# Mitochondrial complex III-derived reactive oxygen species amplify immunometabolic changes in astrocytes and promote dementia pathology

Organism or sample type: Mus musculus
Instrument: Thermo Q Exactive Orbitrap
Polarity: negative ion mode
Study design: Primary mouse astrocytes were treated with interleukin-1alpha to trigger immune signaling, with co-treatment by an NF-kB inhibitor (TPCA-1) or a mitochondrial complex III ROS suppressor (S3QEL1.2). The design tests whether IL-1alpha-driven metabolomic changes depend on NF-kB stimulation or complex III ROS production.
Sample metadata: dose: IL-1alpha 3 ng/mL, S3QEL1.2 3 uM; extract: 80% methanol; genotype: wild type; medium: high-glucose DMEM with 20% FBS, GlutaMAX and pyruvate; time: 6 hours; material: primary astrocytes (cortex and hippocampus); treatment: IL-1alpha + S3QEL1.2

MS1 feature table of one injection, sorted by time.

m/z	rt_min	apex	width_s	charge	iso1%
892.606	1.76	1.0e5	11	1	53
695.312	1.76	9.0e4	10	1	37
842.551	1.76	8.8e4	17	1	68
776.557	1.76	7.3e4	14	1	58
675.520	1.76	4.9e4	9	-	-
824.581	1.76	4.7e4	16	-	-
852.611	1.76	4.5e4	18	1	56
852.575	1.76	4.0e4	13	1	64
583.143	1.76	3.6e4	17	-	-
599.359	1.76	3.1e4	7	-	-
596.526	1.76	2.6e4	5	-	-
748.528	1.78	3.4e5	17	1	48
764.519	1.78	2.7e5	14	1	53
844.606	1.78	2.7e5	14	1	53
239.060	1.78	2.4e5	24	-	-
762.505	1.78	1.9e5	13	1	57
556.123	1.78	1.4e5	19	1	39
772.528	1.78	1.3e5	14	1	66
774.543	1.78	1.2e5	13	1	48
839.563	1.78	1.2e5	14	-	-
738.508	1.78	1.2e5	16	1	51
465.289	1.78	7.8e4	11	-	-
890.591	1.78	6.9e4	12	1	61
868.569	1.78	6.4e4	16	1	53
792.541	1.78	6.2e4	17	-	-
870.580	1.78	5.0e4	11	1	51
826.559	1.78	4.2e4	7	-	-
832.606	1.78	3.6e4	12	-	-
826.596	1.78	3.2e4	7	-	-
850.596	1.78	3.2e4	14	-	-
830.591	1.78	3.1e4	11	-	-
93.401	1.78	3.0e4	8	-	-
726.543	1.78	2.8e4	7	-	-
96.292	1.78	2.8e4	7	-	-
816.575	1.80	3.4e5	14	1	42
766.540	1.80	3.0e5	18	1	53
520.146	1.80	2.8e5	14	1	37
388.155	1.80	1.7e5	14	1	25
836.543	1.80	1.5e5	18	1	56
313.078	1.80	1.3e5	15	-	-
804.576	1.80	1.0e5	12	1	44
433.140	1.80	9.0e4	11	-	-
343.170	1.80	7.9e4	13	-	-
421.226	1.80	5.4e4	10	-	-
847.624	1.80	4.8e4	19	-	-
121.041	1.80	4.1e4	49	-	-
862.559	1.80	3.9e4	13	-	-
135.895	1.80	3.2e4	16	-	-
339.199	1.82	2.1e5	17	1	23
722.513	1.82	2.0e5	18	1	47
165.041	1.82	1.8e5	17	-	-
788.545	1.82	1.7e5	19	-	-
883.534	1.82	1.6e5	15	1	46
820.567	1.82	1.4e5	16	1	62
794.546	1.82	9.9e4	22	1	52
812.543	1.82	8.2e4	17	-	-
742.539	1.82	6.0e4	19	-	-
844.562	1.82	5.8e4	18	-	-
816.532	1.82	5.7e4	13	1	39
854.590	1.82	4.8e4	11	-	-
566.152	1.82	4.8e4	8	-	-
467.304	1.82	4.5e4	13	-	-
468.268	1.82	3.8e4	14	-	-
885.549	1.84	2.8e5	17	1	64
838.560	1.84	2.6e5	14	-	-
333.280	1.84	1.9e5	15	1	33
834.529	1.84	1.8e5	15	1	60
810.529	1.84	1.7e5	15	1	50
857.517	1.84	1.2e5	15	1	44
287.143	1.84	9.6e4	16	-	-
716.523	1.84	9.1e4	14	1	44
894.622	1.84	7.9e4	16	1	57
445.199	1.84	6.9e4	13	-	-
814.560	1.84	6.0e4	11	-	-
195.089	1.84	3.4e4	11	-	-
297.047	1.84	3.2e4	8	-	-
353.200	1.84	2.8e4	8	-	-
792.577	1.86	2.6e5	20	1	45
761.581	1.86	2.4e5	18	-	-
311.295	1.86	1.7e5	17	1	20
297.280	1.86	9.6e4	14	-	-
473.218	1.86	9.4e4	12	-	-
789.611	1.86	6.4e4	22	1	58
786.529	1.86	5.8e4	18	1	63
250.145	1.86	5.7e4	19	-	-
279.163	1.86	4.9e4	7	-	-
70.818	1.86	4.6e4	18	-	-
700.527	1.86	4.3e4	20	-	-
309.109	1.86	3.9e4	8	-	-
70.565	1.86	3.4e4	6	-	-
73.250	1.86	3.3e4	6	-	-
307.264	1.88	3.1e5	16	1	22
297.153	1.88	1.9e5	14	-	-
760.514	1.88	9.7e4	12	-	-
846.620	1.88	8.5e4	17	-	-
272.119	1.88	8.3e4	17	-	-
280.135	1.88	8.0e4	18	2	44
319.264	1.88	7.2e4	17	-	-
205.159	1.88	6.0e4	19	-	-
768.548	1.88	5.4e4	14	-	-
